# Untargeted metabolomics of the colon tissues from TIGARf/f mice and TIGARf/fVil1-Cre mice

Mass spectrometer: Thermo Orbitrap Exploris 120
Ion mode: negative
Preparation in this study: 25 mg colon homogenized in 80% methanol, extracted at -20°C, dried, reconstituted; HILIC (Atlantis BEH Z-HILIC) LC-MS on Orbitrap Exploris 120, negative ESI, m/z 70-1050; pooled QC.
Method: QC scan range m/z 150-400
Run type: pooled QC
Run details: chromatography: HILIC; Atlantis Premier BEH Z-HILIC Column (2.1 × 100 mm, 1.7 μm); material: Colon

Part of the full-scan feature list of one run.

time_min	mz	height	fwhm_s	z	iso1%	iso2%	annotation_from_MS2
0.35	313.079	1.6e5	3	1	25	13
0.35	315.058	3.7e4	2	-	-	-
0.35	281.158	2.5e5	3	1	17	-
0.35	371.066	6.3e4	3	1	29	-
0.35	389.290	5.4e4	3	-	-	-
0.35	219.175	4.5e4	8	-	-	-
0.36	374.244	1.8e5	3	1	26	-
0.36	180.031	9.5e4	2	-	-	-
0.36	325.311	9.3e4	4	-	-	-
0.36	205.160	6.7e4	4	-	-	-
0.37	339.326	1.5e5	4	1	30	-
0.37	221.155	1.3e5	4	-	-	-
0.37	359.295	6.9e4	3	-	-	-
0.37	383.316	3.9e4	5	-	-	-
0.38	223.028	4.1e6	4	-	-	-
0.38	331.264	1.5e6	3	1	27	-
0.38	239.060	1.0e6	3	-	-	-
0.38	329.249	9.9e5	3	1	22	-
0.38	311.295	7.6e5	3	1	26	-
0.38	297.047	5.9e5	4	-	-	-
0.38	307.264	5.4e5	3	1	23	-
0.38	224.027	5.2e5	4	1	8	9
0.38	309.280	4.9e5	3	1	25	-
0.38	225.025	3.5e5	4	-	-	-
0.38	297.280	2.4e5	3	1	32	-
0.38	381.241	2.0e5	3	1	22	-
0.38	353.306	1.8e5	3	1	24	-
0.38	298.047	1.5e5	4	-	-	-
0.38	351.251	1.4e5	3	-	-	-
0.38	247.892	1.3e5	7	-	-	-
0.38	240.059	1.3e5	3	-	-	-
0.38	367.321	1.3e5	3	-	-	-
0.38	197.906	1.2e5	7	-	-	-
0.38	333.281	1.0e5	2	-	-	-
0.38	241.057	1.0e5	2	-	-	-
0.38	299.044	9.9e4	4	-	-	-
0.38	357.279	9.2e4	3	-	-	-
0.38	199.902	5.2e4	8	-	-	-
0.38	379.249	5.0e4	5	-	-	-
0.38	257.139	4.7e4	3	-	-	-
0.38	212.137	4.5e4	3	-	-	-
0.38	393.299	4.3e4	3	-	-	-
0.38	381.300	3.4e4	3	-	-	-
0.38	283.264	7.7e7	3	1	20	2
0.38	281.249	1.4e7	3	1	19	6
0.38	303.233	7.8e6	3	1	22	2
0.38	365.267	3.3e6	3	1	23	3
0.38	305.249	2.9e6	3	1	25	2
0.38	327.233	2.8e6	3	1	23	-
0.38	243.899	2.6e6	7	-	-	-
0.38	245.895	1.0e6	7	-	-	-
0.38	269.248	7.6e5	3	1	22	-
0.38	363.251	5.7e5	3	1	28	-
0.38	368.241	5.3e5	3	1	28	-
0.38	373.044	4.1e5	3	1	31	19
0.38	385.235	3.4e5	2	1	28	-
0.38	339.290	2.5e5	3	1	34	-
0.38	348.251	2.4e5	3	1	28	-
0.38	293.176	2.1e5	5	1	15	-
0.38	341.305	1.4e5	2	-	-	-
0.38	295.264	1.3e5	3	-	-	-
0.38	366.225	1.2e5	3	-	-	-
0.38	323.257	1.2e5	3	-	-	-
0.38	369.337	1.1e5	3	-	-	-
0.38	388.210	1.1e5	3	-	-	-
0.38	387.251	1.0e5	3	-	-	-
0.38	283.588	9.5e4	1	-	-	-
0.38	255.511	8.3e4	2	-	-	-
0.38	155.027	8.0e4	1	-	-	-
0.38	357.013	6.7e4	4	-	-	-
0.38	183.139	6.2e4	9	-	-	-
0.38	173.118	6.2e4	6	-	-	-
0.38	355.263	6.0e4	3	-	-	-
0.38	355.285	5.3e4	4	-	-	-
0.38	282.945	5.3e4	3	-	-	-
0.38	367.286	4.8e4	3	-	-	-
0.38	249.892	4.8e4	5	-	-	-
0.38	196.134	4.4e4	4	-	-	-
0.38	270.134	4.3e4	4	-	-	-
0.38	167.837	4.2e4	5	-	-	-
0.38	247.899	4.2e4	3	-	-	-
0.38	381.336	3.9e4	4	-	-	-
0.38	341.268	3.1e4	5	-	-	-
0.39	255.233	9.8e7	4	1	18	2
0.39	279.233	9.0e6	3	1	19	-
0.39	337.236	4.3e6	4	1	21	2
0.39	202.079	1.0e6	4	1	11	-
0.39	203.087	7.0e5	3	-	-	-
0.39	340.210	6.3e5	4	1	19	-
0.39	277.217	4.9e5	3	1	26	-
0.39	325.184	3.6e5	4	1	21	-
0.39	361.235	3.5e5	3	1	20	-
0.39	209.155	2.7e5	5	1	16	-
0.39	353.209	2.3e5	4	-	-	-
0.39	311.168	2.3e5	5	1	25	-
0.39	201.071	2.3e5	4	1	23	-
0.39	265.147	2.1e5	2	-	-	-
0.39	297.113	2.0e5	2	-	-	-
0.39	267.232	1.9e5	3	-	-	-
0.39	323.221	1.8e5	3	-	-	-
0.39	301.217	1.7e5	3	1	25	-
0.39	311.259	1.7e5	4	-	-	-
0.39	325.275	1.7e5	4	1	29	-
0.39	259.243	1.4e5	2	-	-	-
0.39	335.220	1.0e5	3	-	-	-
0.39	297.153	9.9e4	4	-	-	-
0.39	249.150	9.8e4	3	-	-	-
0.39	298.129	9.6e4	5	-	-	-
0.39	236.105	8.4e4	5	-	-	-
0.39	313.192	7.0e4	5	-	-	-
0.39	280.226	5.3e4	2	-	-	-
0.39	388.254	4.5e4	4	-	-	-
0.39	335.147	3.6e4	4	-	-	-
0.40	253.217	2.0e6	4	1	17	31
0.40	241.217	5.2e5	4	-	-	-
0.40	320.221	2.9e5	4	1	22	-
0.40	161.022	2.1e5	3	-	-	-
0.40	160.038	1.4e5	4	-	-	-
0.40	364.210	9.0e4	3	-	-	-
0.40	254.959	8.8e4	4	-	-	-
0.40	301.005	8.8e4	2	-	-	-
0.40	358.992	6.7e4	3	-	-	-
0.40	246.895	5.7e4	6	-	-	-
0.41	165.041	9.5e5	2	-	-	-
0.41	299.026	1.5e6	2	-	-	-
0.41	307.191	4.2e5	3	1	19	-
0.41	300.026	3.4e5	2	-	-	-
0.41	301.023	1.9e5	2	-	-	-
0.41	225.007	1.7e5	3	-	-	-
0.41	289.181	1.2e5	3	-	-	-
0.41	319.228	1.0e5	4	1	33	65
0.41	309.206	8.9e4	2	-	-	-
0.41	321.243	6.1e4	2	-	-	-
0.41	269.140	6.0e4	2	-	-	-
0.41	283.231	4.9e4	2	-	-	-
0.41	169.834	4.5e4	6	-	-	-
0.41	327.180	3.1e4	3	-	-	-
0.42	227.202	1.2e6	3	1	18	-
0.42	297.243	6.2e5	4	1	19	5
0.42	299.259	3.1e5	4	1	19	-
0.42	295.226	1.3e5	5	-	-	-
0.42	313.274	1.2e5	4	-	-	-
0.42	171.139	1.0e5	2	-	-	-
0.42	291.091	7.7e4	9	-	-	-
0.42	225.186	6.5e4	2	-	-	-
0.42	377.228	5.7e4	3	-	-	-
0.42	213.186	4.8e4	3	-	-	-
0.42	208.026	4.3e4	2	-	-	-
0.42	305.175	4.2e4	2	-	-	-
0.42	390.267	4.0e4	3	-	-	-
0.42	380.202	3.5e4	2	-	-	-
0.43	195.139	9.1e4	5	-	-	-
0.43	239.129	6.6e4	3	-	-	-
0.43	152.911	4.2e4	34	-	-	-
0.43	169.087	4.1e4	2	-	-	-
0.44	217.878	4.1e4	10	-	-	-
0.44	173.882	3.8e4	10	-	-	-
0.45	269.212	4.5e5	3	1	15	-
0.45	377.069	2.0e5	2	1	21	-
0.45	199.170	1.5e5	2	1	16	-
0.45	285.244	9.3e4	4	-	-	-
0.45	271.228	2.6e5	6	1	22	-
0.45	209.949	1.3e5	9	-	-	-
0.45	185.155	3.9e4	3	-	-	-
0.46	241.181	3.4e4	5	-	-	-
0.47	279.196	4.7e4	4	-	-	-
0.48	375.290	1.1e5	5	1	29	-
0.48	241.073	6.7e4	2	-	-	-
0.48	302.985	4.9e4	3	-	-	-
0.49	171.139	1.1e5	2	1	15	-
0.49	313.239	4.5e4	6	1	22	-
0.49	321.044	6.3e5	2	1	16	4
0.49	337.039	9.5e4	3	1	18	-
0.49	227.165	3.9e4	5	1	17	-
0.50	225.008	8.6e5	2	-	-	-
0.50	226.006	1.1e5	2	-	-	-
0.50	227.005	8.9e4	2	-	-	-
0.50	301.006	5.4e4	2	-	-	-
0.51	305.176	3.0e4	3	-	-	-
0.51	307.011	2.9e4	2	-	-	-
0.53	167.020	3.5e5	2	-	-	-
0.53	157.123	3.0e5	4	1	11	-
0.53	150.989	6.7e4	2	-	-	-
0.54	265.144	1.1e5	3	1	16	-
0.54	333.207	5.1e4	3	1	24	-
0.54	351.217	3.8e4	4	1	21	-
0.54	285.207	9.4e4	4	1	21	-
0.54	213.150	7.8e4	5	1	15	-
0.57	389.269	7.2e4	7	1	24	-
0.60	172.991	2.3e5	2	-	-	-	C6H6O4S [M-H]-
0.61	199.134	5.4e4	7	1	12	-
0.62	353.033	7.9e4	2	1	16	-
0.64	188.986	1.7e6	3	1	7	-	C6H5O5S-
0.65	224.803	3.4e4	28	-	-	-
0.66	221.082	6.4e4	2	-	-	-
0.69	391.285	1.8e6	5	1	26	4
0.70	185.118	5.4e4	4	1	10	-
0.71	188.039	6.5e4	2	-	-	-
0.71	331.249	5.5e4	5	1	23	-
0.73	171.103	7.9e4	13	1	11	-
0.75	247.028	3.6e4	3	-	-	-
0.77	241.083	4.4e4	2	-	-	-
0.86	195.998	5.9e4	2	-	-	-
0.86	182.046	5.1e4	3	-	-	-
0.86	188.002	3.8e4	2	-	-	-
0.88	226.987	3.2e4	3	-	-	-
0.98	231.064	4.5e4	3	-	-	-
0.98	157.087	4.4e4	5	-	-	-
1.02	150.989	3.0e5	3	-	-	-
1.02	168.999	2.1e5	3	-	-	-
1.02	151.988	3.2e4	3	-	-	-
1.06	212.002	3.4e4	3	-	-	-
1.08	204.924	3.9e4	70	-	-	-
1.10	231.944	1.5e5	69	-	-	-
1.11	183.066	3.9e5	3	1	9	-	C9H11O4-
1.18	369.228	3.8e4	5	1	25	-
1.34	211.883	4.8e4	184	-	-	-
1.39	243.062	2.7e6	3	1	10	1
1.39	325.065	1.7e5	3	1	14	-
1.39	328.040	1.5e5	3	1	11	-
1.39	153.031	9.1e4	3	-	-	-
1.39	347.047	8.2e4	3	1	13	-
1.40	200.056	5.4e5	3	1	9	-
1.40	279.039	3.1e5	3	1	10	31
1.40	306.058	3.1e5	3	1	10	3
1.40	152.035	1.1e5	3	-	-	-
1.42	220.009	3.6e5	3	1	5	-
1.42	321.019	1.8e5	3	1	10	-
1.42	323.994	1.4e5	3	1	7	-
1.42	239.016	1.3e5	3	1	9	-
1.42	241.991	1.2e5	3	-	-	-
1.42	157.013	1.1e5	3	-	-	-
1.42	217.034	8.9e4	3	-	-	-
1.42	299.949	8.0e4	3	-	-	-
1.42	293.052	7.3e4	2	-	-	-
1.42	296.975	6.3e4	3	-	-	-
1.42	326.968	5.3e4	3	-	-	-
1.42	192.990	3.5e4	3	-	-	-
1.45	276.943	4.2e4	123	-	-	-
1.48	202.072	7.6e4	3	1	10	-
1.59	198.904	6.2e4	10	-	-	-
1.59	244.897	4.4e4	9	-	-	-
1.80	151.026	2.5e6	3	1	6	1
1.80	236.004	3.1e5	3	1	7	-
1.80	337.014	4.8e4	3	-	-	-
1.80	250.951	4.7e4	3	-	-	-
1.80	325.041	4.0e4	2	-	-	-
1.80	152.023	3.7e4	3	-	-	-
1.80	339.988	3.3e4	3	-	-	-
1.84	247.996	3.1e4	3	-	-	-
1.85	163.018	7.7e4	3	-	-	-	C4H7N2O3S-
1.92	222.952	5.2e4	77	-	-	-
1.93	199.059	4.9e4	3	-	-	-
1.93	202.033	3.0e4	3	-	-	-
1.94	203.023	3.1e4	100	-	-	-
1.95	201.025	2.2e5	105	-	-	-
1.97	267.073	1.6e6	3	1	11	1
1.97	352.050	2.6e5	3	1	13	-
1.97	349.076	2.0e5	3	1	12	-
2.02	234.976	3.1e5	105	-	-	-
2.03	219.978	1.1e5	69	-	-	-
2.05	299.006	8.8e4	64	-	-	-
2.06	217.961	3.5e4	103	-	-	-
2.07	307.998	3.4e4	83	-	-	-
2.07	217.003	8.5e5	105	-	-	-
2.09	218.958	3.7e4	98	-	-	-
2.09	390.000	3.1e4	82	-	-	-
2.12	236.971	1.2e5	105	-	-	-
2.13	218.006	5.9e4	103	-	-	-
2.14	174.992	5.0e4	105	-	-	-
2.17	164.072	2.2e5	4	1	10	-	C9H10NO2-
2.17	246.075	4.9e4	4	1	15	-
2.17	249.049	3.3e4	4	1	9	-
2.25	225.995	9.4e4	84	-	-	-
2.27	243.062	3.1e4	3	1	10	-
2.29	212.090	1.3e5	3	1	11	-
2.29	215.065	4.8e4	3	-	-	-
2.32	235.974	2.3e5	105	-	-	-
2.33	191.984	3.4e4	103	-	-	-
2.39	242.078	3.3e4	3	-	-	-
2.43	166.018	1.7e5	2	-	-	-	C4H8NO4S-
2.43	254.982	8.5e4	4	1	7	-
2.47	212.090	5.9e4	4	1	8	-
2.47	157.036	3.8e4	3	-	-	-
2.50	203.082	1.0e5	3	1	11	-
2.65	152.002	1.3e5	3	1	4	6	C3H6NO4S-
2.66	282.084	7.6e4	3	1	12	-
2.69	229.145	4.1e4	5	1	16	-
2.72	230.047	3.6e4	4	1	10	-
2.78	185.043	7.0e4	2	-	-	-
2.79	215.054	3.2e4	2	-	-	-
2.80	218.103	1.4e5	3	1	9	-
2.82	187.042	8.8e5	4	1	7	1
2.82	201.038	4.2e5	4	1	7	-
2.82	171.027	3.4e5	7	1	7	2
2.82	174.002	2.8e5	6	1	4	-
2.82	186.046	2.2e5	4	1	7	29
2.82	171.947	1.9e5	7	1	2	3
2.82	247.014	8.0e4	7	1	10	-
2.82	204.965	4.8e4	7	-	-	-
2.82	243.968	4.1e4	4	1	12	-
2.82	173.963	3.8e4	4	-	-	-
2.83	205.963	3.6e4	7	1	9	-
2.97	161.022	3.6e4	6	-	-	-
3.01	160.038	3.7e4	15	-	-	-	C5H2N7-
3.05	198.075	5.2e4	4	-	-	-
3.14	206.046	5.5e4	3	1	12	-
3.20	196.059	6.6e4	3	1	6	-
3.23	189.040	1.2e5	3	1	7	-	C7H9O6-
3.24	165.034	4.9e4	3	-	-	-
3.30	180.067	1.6e5	4	-	-	-
3.37	181.072	2.4e5	3	1	7	2	C6H14O6 [M-H]-
3.40	387.026	1.5e5	36	1	12	-
3.43	305.023	3.1e5	37	1	10	-
3.44	223.020	2.9e5	38	-	-	-
3.44	213.013	3.6e4	2	-	-	-
3.46	280.979	9.7e4	36	1	8	33
3.46	198.976	6.2e4	34	1	5	28
3.47	362.981	3.8e4	35	-	-	-
3.47	256.934	5.3e4	2	1	6	61
3.47	234.887	4.3e4	2	-	-	-
3.47	232.890	4.2e4	2	-	-	-
3.48	177.906	6.1e4	2	-	-	-
3.48	261.892	4.9e4	5	-	-	-
3.48	292.845	3.4e4	1	-	-	-
3.48	235.864	3.2e4	2	-	-	-
3.48	192.959	3.2e4	6	-	-	-
3.48	263.889	3.0e4	5	-	-	-
3.49	243.899	4.8e5	1	-	-	-
3.49	225.927	2.0e5	2	-	-	-
3.49	245.895	2.0e5	1	-	-	-
3.49	295.820	5.9e4	2	-	-	-
3.49	179.903	5.1e4	2	-	-	-
3.49	213.880	4.9e4	1	-	-	-
3.49	178.903	4.8e4	1	-	-	-
3.49	293.823	4.6e4	2	-	-	-
3.49	222.843	4.4e4	4	-	-	-
3.49	297.817	3.0e4	1	-	-	-
3.50	209.949	7.2e6	4	1	12	14
3.50	189.861	1.3e6	4	-	-	-
3.50	191.858	1.2e6	4	-	-	-
3.50	197.808	1.2e6	5	1	23	49
3.50	195.811	8.7e5	5	-	-	-
3.50	216.880	5.3e5	2	-	-	-
3.50	193.854	4.5e5	4	-	-	-
3.50	153.869	4.4e5	4	1	12	72
3.50	218.876	3.2e5	2	-	-	-
3.50	152.884	2.7e5	1	-	-	-
3.50	190.859	2.6e5	2	-	-	-
3.50	192.856	1.7e5	2	-	-	-
3.50	195.851	1.1e5	3	-	-	-
3.50	201.802	1.1e5	4	-	-	-
3.50	171.831	1.0e5	4	-	-	-
3.50	258.837	9.5e4	3	-	-	-
3.50	339.927	9.4e4	3	-	-	-
3.50	174.839	9.2e4	3	-	-	-
3.50	316.890	8.7e4	5	1	22	-
3.50	238.870	3.9e4	4	-	-	-
3.50	236.953	3.4e4	4	-	-	-
3.50	206.974	3.4e4	4	-	-	-
3.50	304.979	3.1e4	4	-	-	-
3.50	163.840	7.2e6	3	-	-	-
3.50	182.930	2.5e6	3	-	-	-
3.50	184.927	1.2e6	3	-	-	-
3.50	200.806	3.5e5	3	-	-	-
3.50	276.978	1.7e5	3	-	-	-
3.50	170.833	1.2e5	4	-	-	-
3.50	277.931	1.0e5	3	-	-	-
3.50	330.919	9.3e4	3	1	27	49
3.50	230.801	7.2e4	2	-	-	-
3.50	255.837	6.9e4	3	-	-	-
3.50	236.799	6.7e4	2	-	-	-
3.50	161.842	6.6e4	3	-	-	-
3.50	298.129	6.2e4	3	-	-	-
3.50	283.048	5.4e4	3	-	-	-
3.50	171.889	5.4e4	3	-	-	-
3.50	227.074	4.9e4	3	-	-	-
3.50	214.836	4.7e4	4	-	-	-
3.50	301.932	4.5e4	3	-	-	-
3.50	233.800	4.4e4	2	-	-	-
3.50	261.821	4.4e4	2	-	-	-
3.50	236.105	4.4e4	4	-	-	-
3.50	344.975	4.1e4	3	-	-	-
3.50	250.975	4.0e4	2	-	-	-
3.50	161.914	4.0e4	5	-	-	-
3.50	257.836	3.9e4	3	-	-	-
3.50	337.041	3.8e4	3	-	-	-
3.50	156.866	3.8e4	4	-	-	-
3.50	324.945	3.5e4	2	-	-	-
3.50	158.035	3.5e4	2	-	-	-
3.50	228.069	3.3e4	2	-	-	-
3.50	238.802	2.9e4	2	-	-	-
3.51	164.839	8.8e6	3	1	1	52
3.51	162.843	6.3e6	3	1	1	-
3.51	268.801	9.9e5	3	-	-	-
3.51	276.931	6.2e5	3	-	-	-
3.51	266.804	6.1e5	3	-	-	-
3.51	160.842	5.8e5	3	-	-	-
3.51	180.860	5.0e5	3	-	-	-
3.51	232.925	4.8e5	1	-	-	-
